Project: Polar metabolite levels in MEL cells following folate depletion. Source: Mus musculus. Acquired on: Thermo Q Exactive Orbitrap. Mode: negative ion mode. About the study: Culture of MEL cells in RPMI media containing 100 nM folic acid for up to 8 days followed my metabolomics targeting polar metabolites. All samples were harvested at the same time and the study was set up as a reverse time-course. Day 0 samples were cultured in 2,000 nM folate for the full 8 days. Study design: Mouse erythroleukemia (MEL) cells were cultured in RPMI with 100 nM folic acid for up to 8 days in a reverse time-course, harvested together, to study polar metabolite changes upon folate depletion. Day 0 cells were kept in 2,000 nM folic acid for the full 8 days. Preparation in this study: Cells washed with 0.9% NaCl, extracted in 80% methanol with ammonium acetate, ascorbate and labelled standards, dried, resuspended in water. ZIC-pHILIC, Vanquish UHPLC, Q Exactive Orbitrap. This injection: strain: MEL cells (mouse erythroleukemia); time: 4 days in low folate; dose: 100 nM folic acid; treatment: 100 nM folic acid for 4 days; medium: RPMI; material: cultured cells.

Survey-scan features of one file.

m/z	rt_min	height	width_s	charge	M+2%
320.897	15.30	4.8e4	160	-	-
96.978	15.33	1.3e5	89	-	-
96.970	15.35	3.8e5	21	-	-
101.025	15.35	3.3e5	35	-	-
125.900	15.35	3.0e4	23	-	-
135.030	15.38	1.9e5	104	-	-
238.893	15.48	7.1e4	17	-	-
188.955	15.48	2.5e4	229	-	-
94.978	15.50	2.7e4	75	-	-
118.942	15.50	2.5e4	18	-	-
298.915	15.53	5.9e4	203	-	-
318.859	15.55	4.1e4	20	-	-
90.972	15.60	3.7e5	14	-	-
105.020	15.65	2.0e5	21	-	-
125.901	15.68	3.0e4	21	-	-
76.970	15.70	1.8e5	38	-	-
110.025	15.75	2.6e5	17	-	-
134.048	15.78	5.6e4	15	-	-
101.025	15.80	3.2e5	24	-	-
121.030	15.83	1.4e5	63	-	-
84.009	15.85	5.4e5	18	-	-
94.993	15.85	4.2e5	51	-	-
90.972	15.85	3.6e5	15	-	-
116.929	15.85	3.0e5	30	-	-
134.048	15.85	5.1e4	17	-	-
125.900	16.00	3.1e4	17	-	-
90.972	16.11	3.6e5	9	-	-
95.980	16.11	1.7e5	15	-	-
110.025	16.13	2.8e5	20	-	-
134.048	16.13	5.8e4	9	-	-
94.993	16.16	4.9e5	17	-	-
89.025	16.28	5.4e5	14	-	-
96.970	16.28	3.4e5	124	-	-
99.009	16.28	1.9e5	36	-	-
144.976	16.28	1.2e5	57	-	-
94.993	16.31	4.6e5	8	-	-
101.025	16.31	3.0e5	45	-	-
125.901	16.33	2.5e4	32	-	-
134.048	16.36	4.7e4	11	-	-
110.025	16.46	2.8e5	27	-	-
134.048	16.48	4.5e4	9	-	-
90.972	16.61	3.7e5	15	-	-
125.901	16.61	2.6e4	39	-	-
134.048	16.63	5.2e4	21	-	-
90.972	16.81	3.5e5	14	-	-
120.973	16.81	1.9e5	100	-	-
96.978	16.81	1.1e5	23	-	-
110.025	16.89	2.5e5	9	-	-
95.980	16.99	1.6e5	12	-	-
101.025	17.01	3.1e5	24	-	-
110.025	17.01	2.9e5	9	-	-
135.030	17.01	2.0e5	76	-	-
99.009	17.01	1.7e5	38	-	-
148.962	17.01	2.9e4	213	-	-
89.025	17.04	5.5e5	18	-	-
195.906	17.04	1.3e5	163	-	-
116.960	17.04	1.2e5	50	-	-
134.048	17.04	4.4e4	20	-	-
90.972	17.06	3.4e5	18	-	-
96.978	17.06	1.2e5	15	-	-
273.884	17.09	4.7e4	202	-	-
196.904	17.09	3.6e4	125	-	-
116.929	17.14	3.9e5	80	-	-
407.904	17.14	2.5e4	136	-	-
112.936	17.16	7.2e4	221	-	-
110.025	17.21	2.8e5	24	-	-
105.020	17.21	1.9e5	24	-	-
89.025	17.24	5.3e5	12	-	-
176.936	17.24	3.5e4	148	-	-
127.052	17.24	3.4e4	381	-	-
328.926	17.26	1.9e5	198	1	13
406.904	17.26	1.2e5	204	-	-
120.973	17.31	2.3e5	27	-	-
89.025	17.36	5.4e5	15	-	-
129.020	17.36	4.9e5	104	-	-
98.967	17.36	1.0e5	131	-	-
114.952	17.46	6.8e4	228	-	-
192.912	17.46	4.7e4	159	-	-
144.976	17.51	1.2e5	51	-	-
134.048	17.51	4.2e4	12	-	-
95.980	17.54	1.7e5	12	-	-
89.025	17.62	5.4e5	14	-	-
134.048	17.62	4.3e4	6	-	-
96.978	17.64	1.2e5	53	-	-
84.009	17.67	4.1e5	27	-	-
90.972	17.74	3.2e5	6	-	-
110.025	17.77	2.8e5	27	-	-
120.973	17.77	2.4e5	21	-	-
117.020	17.79	2.7e5	44	-	-
116.960	17.79	1.1e5	29	-	-
392.865	17.82	3.5e4	153	-	-
314.887	17.87	8.6e4	181	-	-
332.898	17.87	3.9e4	146	-	-
232.938	17.89	3.0e4	66	-	-
414.847	17.94	2.8e4	59	-	-
90.972	17.97	3.3e5	23	-	-
250.948	17.97	2.0e5	186	-	-
354.880	17.99	6.1e4	130	-	-
134.048	17.99	4.7e4	32	-	-
251.948	17.99	2.6e4	140	-	-
111.009	18.04	2.6e5	57	-	-
122.968	18.04	1.7e5	39	-	-
336.869	18.04	3.0e4	125	-	-
118.919	18.04	2.6e4	89	-	-
172.971	18.14	3.3e5	199	-	-
105.020	18.14	1.9e5	56	-	-
154.960	18.14	9.7e4	189	-	-
101.025	18.17	3.3e5	33	-	-
111.009	18.17	2.4e5	12	-	-
99.009	18.17	1.7e5	72	-	-
254.920	18.17	1.0e5	165	-	-
110.025	18.19	3.0e5	18	-	-
95.980	18.22	1.6e5	38	-	-
74.994	18.22	8.6e4	48	-	-
116.960	18.24	1.2e5	45	-	-
116.929	18.27	4.7e5	90	-	-
154.973	18.30	2.9e4	76	-	-
101.025	18.32	3.0e5	11	-	-
96.970	18.32	2.9e5	11	-	-
122.968	18.32	2.1e5	17	-	-
118.009	18.35	2.8e4	95	-	-
134.048	18.37	4.6e4	32	-	-
154.948	18.40	4.4e4	15	-	-
120.973	18.42	2.9e5	45	-	-
158.909	18.42	7.0e4	27	-	-
117.929	18.45	5.7e4	181	-	-
96.970	18.47	3.1e5	8	-	-
156.909	18.50	1.8e5	32	-	-
160.911	18.50	7.0e4	26	-	-
294.913	18.52	3.5e4	54	-	-
376.862	18.55	5.3e4	76	-	-
157.910	18.55	4.4e4	30	-	-
276.902	18.57	3.1e4	57	-	-
108.046	18.60	3.1e4	20	-	-
316.895	18.60	3.1e4	33	-	-
146.966	18.62	3.7e5	20	-	-
134.048	18.65	4.9e4	9	-	-
355.880	18.65	3.0e4	9	-	-
300.917	18.65	2.8e4	18	-	-
335.884	18.65	2.5e4	8	-	-
105.020	18.70	1.8e5	44	-	-
194.953	18.72	8.4e4	68	-	-
707.771	18.72	3.9e4	7	-	-
576.805	18.72	3.6e4	10	-	-
673.772	18.72	3.5e4	6	-	-
621.800	18.72	3.5e4	7	-	-
142.964	18.72	3.0e4	10	-	-
568.816	18.72	2.6e4	7	-	-
121.030	18.75	1.6e5	157	-	-
609.792	18.75	3.8e4	6	-	-
715.758	18.75	3.0e4	9	-	-
156.944	18.77	3.3e5	17	-	-
140.966	18.77	2.1e5	19	-	-
160.965	18.77	7.6e4	16	-	-
146.025	18.77	3.8e4	50	-	-
768.742	18.77	3.7e4	6	-	-
674.783	18.77	3.2e4	7	-	-
99.020	18.77	3.0e4	32	-	-
248.928	18.77	2.6e4	6	-	-
110.025	18.80	3.8e5	44	-	-
95.980	18.80	1.7e5	19	-	-
112.041	18.80	7.0e4	116	-	-
958.685	18.80	4.6e4	6	-	-
134.986	18.82	2.3e5	32	-	-
178.976	18.82	7.7e4	15	-	-
240.950	18.82	4.4e4	7	-	-
125.036	18.82	4.2e4	395	-	-
200.958	18.84	4.4e5	54	-	-
266.930	18.84	4.4e5	50	-	-
246.930	18.84	1.9e5	10	-	-
204.914	18.84	1.5e5	24	-	-
154.948	18.84	6.4e4	6	-	-
134.048	18.84	6.1e4	10	-	-
101.025	18.87	3.4e5	42	-	-
116.036	18.87	8.8e4	109	-	-
122.963	18.89	3.0e5	11	-	-
262.908	18.89	1.8e5	16	-	-
303.903	18.89	1.8e5	14	-	-
418.868	18.89	8.3e4	10	-	-
169.099	18.89	6.5e4	25	-	-
102.990	18.92	3.8e5	14	-	-
117.020	18.92	3.7e5	68	-	-
180.958	18.92	2.3e5	53	-	-
332.902	18.92	1.8e5	47	-	-
188.869	18.92	1.3e5	9	-	-
288.888	18.92	1.0e5	10	-	-
138.942	18.92	9.9e4	19	-	-
109.041	18.92	9.1e4	19	-	-
101.012	18.92	8.7e4	11	-	-
100.958	18.92	8.6e4	10	-	-
137.036	18.92	7.6e4	69	-	-
111.009	18.94	2.8e5	146	-	-
76.970	18.94	2.1e5	188	-	-
452.854	18.94	1.8e5	9	-	-
310.878	18.94	1.4e5	17	-	-
189.009	18.94	1.1e5	10	-	-
122.025	18.94	1.1e5	20	-	-
122.931	18.94	9.4e4	10	-	-
122.963	18.96	5.1e5	16	-	-
146.980	18.96	1.7e5	41	-	-
